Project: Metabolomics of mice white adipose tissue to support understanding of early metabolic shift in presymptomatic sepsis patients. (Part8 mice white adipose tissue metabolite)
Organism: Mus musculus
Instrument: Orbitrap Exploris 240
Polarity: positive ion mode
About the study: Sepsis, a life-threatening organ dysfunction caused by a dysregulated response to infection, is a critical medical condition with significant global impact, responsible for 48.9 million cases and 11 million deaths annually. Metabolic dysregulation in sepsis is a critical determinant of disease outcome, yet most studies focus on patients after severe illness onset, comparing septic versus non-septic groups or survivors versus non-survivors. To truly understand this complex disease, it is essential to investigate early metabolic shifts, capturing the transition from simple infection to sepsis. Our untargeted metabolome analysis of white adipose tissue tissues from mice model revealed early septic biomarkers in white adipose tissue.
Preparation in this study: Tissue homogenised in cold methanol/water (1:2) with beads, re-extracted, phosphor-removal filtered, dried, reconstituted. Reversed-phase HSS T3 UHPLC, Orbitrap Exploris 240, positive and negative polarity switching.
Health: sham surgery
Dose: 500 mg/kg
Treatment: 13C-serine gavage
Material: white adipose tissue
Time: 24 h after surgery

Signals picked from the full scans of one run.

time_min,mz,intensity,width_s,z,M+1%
7.28,697.061,4.1e5,3,3,134
7.28,837.086,3.8e5,3,-,-
7.28,753.377,2.6e5,3,-,-
7.28,183.138,2.5e5,3,-,-
7.28,786.969,2.2e5,3,-,-
7.29,211.094,1.6e6,3,-,-
7.29,725.380,9.7e5,3,3,118
7.29,123.117,9.4e5,4,-,-
7.29,189.112,8.0e5,3,-,-
7.29,203.128,6.9e5,3,-,-
7.29,171.102,5.9e5,4,-,-
7.29,726.382,5.0e5,3,-,-
7.29,202.144,4.0e5,3,-,-
7.29,792.925,3.5e5,3,-,-
7.29,183.102,3.1e5,15,-,-
7.29,168.138,3.0e5,3,-,-
7.29,185.117,2.5e5,15,-,-
7.29,125.096,2.5e5,4,-,-
7.29,165.127,1.6e5,3,-,-
7.30,792.870,4.2e5,4,-,-
7.30,680.017,4.0e5,3,-,-
7.31,671.390,1.5e6,3,2,50
7.31,671.640,1.4e6,3,-,-
7.31,671.140,1.0e6,3,-,-
7.31,895.183,4.6e5,3,-,-
7.31,792.974,3.3e5,5,-,-
7.31,195.138,2.9e5,5,-,-
7.32,155.107,9.6e5,5,-,-
7.32,83.086,4.9e5,3,-,-
7.32,109.101,4.3e5,9,-,-
7.32,239.149,2.3e5,18,-,-
7.33,358.270,8.8e5,4,-,-
7.33,810.464,6.7e5,3,-,-
7.33,173.117,4.0e5,5,-,-
7.33,771.434,2.8e5,7,-,-
7.33,158.027,2.1e5,19,-,-
7.34,809.462,1.5e6,3,3,119
7.34,383.264,5.0e5,5,-,-
7.34,693.399,4.6e5,3,-,-
7.34,213.149,2.6e5,10,-,-
7.37,198.149,1.3e6,3,-,-
7.37,838.806,7.7e5,3,1,35
7.37,155.016,7.1e5,3,-,-
7.37,163.977,2.3e5,22,-,-
7.38,89.071,1.3e6,3,-,-
7.38,177.127,1.1e6,3,-,-
7.38,186.149,5.1e5,5,-,-
7.38,892.002,3.4e5,3,-,-
7.38,164.984,2.5e5,23,-,-
7.39,207.159,1.3e6,3,-,-
7.39,183.138,1.0e6,3,-,-
7.39,165.127,5.0e5,3,-,-
7.40,243.088,1.5e6,3,-,-
7.40,225.043,1.2e6,3,-,-
7.40,222.146,1.1e6,3,-,-
7.40,95.086,8.9e5,4,-,-
7.40,201.149,5.6e5,3,-,-
7.40,151.096,4.2e5,7,-,-
7.40,751.637,3.7e5,7,-,-
7.41,746.930,9.7e5,4,-,-
7.41,147.080,9.3e5,3,-,-
7.41,165.091,6.3e5,5,-,-
7.41,808.155,3.7e5,4,-,-
7.41,747.680,3.5e5,5,-,-
7.42,828.386,6.6e5,4,-,-
7.42,829.025,5.3e5,4,-,-
7.43,796.451,1.6e6,3,-,-
7.43,682.888,1.1e6,3,2,124
7.43,767.065,9.8e5,3,-,-
7.43,828.226,7.9e5,5,-,-
7.43,796.487,6.8e5,5,-,-
7.43,768.952,5.8e5,4,-,-
7.45,796.410,1.2e6,3,-,-
7.45,767.025,1.2e6,6,-,-
7.45,796.604,7.1e5,3,-,-
7.45,910.514,6.8e5,5,-,-
7.45,796.333,5.6e5,5,-,-
7.45,766.954,5.6e5,5,-,-
7.46,828.306,1.0e6,4,-,-
7.46,814.941,1.0e6,5,-,-
7.46,796.374,7.7e5,6,-,-
7.46,822.428,5.6e5,4,-,-
7.47,341.034,5.9e5,3,-,-
7.47,862.774,5.0e5,5,-,-
7.48,828.429,6.3e5,6,-,-
7.48,816.425,5.6e5,5,-,-
7.48,797.678,4.2e5,3,-,-
7.48,833.635,3.8e5,6,-,-
7.49,804.457,4.5e5,4,-,-
7.50,642.364,1.6e6,3,-,-
7.50,841.074,7.5e5,4,-,-
7.50,167.107,4.1e5,19,-,-
7.50,770.451,3.6e5,5,-,-
7.51,703.384,1.5e6,3,2,117
7.51,845.102,3.1e5,6,-,-
7.52,804.422,4.4e5,5,-,-
7.53,293.196,5.5e5,3,-,-
7.56,212.164,1.4e6,3,-,-
7.56,170.118,2.8e5,13,-,-
7.58,109.065,6.4e5,3,-,-
